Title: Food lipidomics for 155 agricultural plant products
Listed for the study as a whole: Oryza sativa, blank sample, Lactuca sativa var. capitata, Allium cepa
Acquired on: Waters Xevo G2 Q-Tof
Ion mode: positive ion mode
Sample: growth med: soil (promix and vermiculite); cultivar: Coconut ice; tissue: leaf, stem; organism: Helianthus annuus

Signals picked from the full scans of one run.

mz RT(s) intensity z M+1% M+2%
338.341 688 5.1e2 - - -
171.132 688 3.3e2 - - -
190.958 688 8.6e2 - - -
188.957 688 8.4e2 - - -
715.495 688 7.8e2 - - -
717.452 688 3.5e2 - - -
147.933 688 1.1e3 - - -
871.580 688 4.7e2 - - -
688.497 688 4.3e2 - - -
114.093 689 3.1e2 - - -
691.491 689 5.7e2 - - -
758.558 690 4.7e2 - - -
716.513 690 4.3e2 - - -
944.925 690 4.0e2 - - -
149.023 690 7.3e2 - - -
710.466 690 5.2e2 - - -
692.523 690 3.2e2 - - -
894.568 690 3.2e2 - - -
943.901 691 1.2e3 - - -
575.514 691 5.2e2 - - -
149.926 691 4.0e2 - - -
409.381 691 9.4e2 1 34 -
696.470 691 4.2e2 - - -
207.159 691 3.6e2 - - -
722.781 691 6.4e2 - - -
125.109 691 4.2e2 - - -
1196.116 692 4.7e2 - - -
893.530 692 4.0e2 - - -
139.126 692 3.4e2 - - -
893.550 692 4.7e2 - - -
944.911 692 4.4e2 - - -
167.037 692 3.6e2 - - -
942.900 692 1.3e3 - - -
712.497 692 9.9e2 - - -
118.084 692 3.1e2 - - -
695.456 693 5.0e2 - - -
872.577 693 3.6e2 - - -
199.169 693 3.7e2 - - -
871.583 693 3.7e2 - - -
392.284 693 7.3e2 - - -
129.105 693 3.7e2 - - -
719.492 693 5.2e2 - - -
392.293 693 3.9e2 - - -
338.340 694 1.0e3 - - -
147.927 694 5.9e2 - - -
688.496 694 6.0e2 - - -
125.109 694 5.5e2 - - -
758.576 694 3.2e2 - - -
697.462 695 6.1e2 - - -
894.545 695 4.2e2 - - -
183.152 695 4.4e2 - - -
691.524 695 4.1e2 1 55 -
720.475 695 3.2e2 - - -
170.127 695 8.7e2 - - -
688.494 695 6.2e2 - - -
691.515 695 3.8e2 1 59 -
129.100 695 3.4e2 - - -
872.575 696 6.0e2 - - -
102.093 696 4.5e2 - - -
167.034 696 3.5e2 - - -
169.133 696 8.0e2 - - -
716.513 696 3.5e2 - - -
149.028 697 7.6e2 - - -
712.504 697 5.0e2 - - -
149.025 697 6.7e2 - - -
695.476 697 3.8e2 - - -
167.030 697 3.4e2 - - -
129.103 697 3.4e2 - - -
690.493 698 1.1e3 - - -
575.495 698 6.6e2 - - -
392.282 698 4.8e2 - - -
199.165 698 4.1e2 - - -
712.462 698 3.3e2 - - -
149.929 698 8.4e2 - - -
188.959 698 8.2e2 - - -
693.450 698 4.1e2 - - -
149.932 699 1.1e3 - - -
871.577 699 6.0e2 - - -
171.149 699 4.3e2 - - -
183.152 699 3.5e2 - - -
575.508 699 5.1e2 - - -
872.560 699 3.2e2 - - -
716.510 699 7.8e2 - - -
712.491 700 7.2e2 1 39 -
118.088 700 4.4e2 - - -
688.493 700 6.3e2 - - -
167.036 700 4.8e2 - - -
279.156 700 3.9e2 - - -
241.201 700 3.9e2 - - -
715.523 701 5.6e2 - - -
893.509 701 4.2e2 - - -
391.288 701 1.4e3 - - -
691.503 701 5.5e2 - - -
155.122 701 3.7e2 - - -
893.549 701 5.0e2 - - -
149.024 702 7.2e2 - - -
241.204 702 5.5e2 - - -
125.108 702 4.2e2 - - -
695.470 702 5.3e2 - - -
188.957 702 4.9e2 - - -
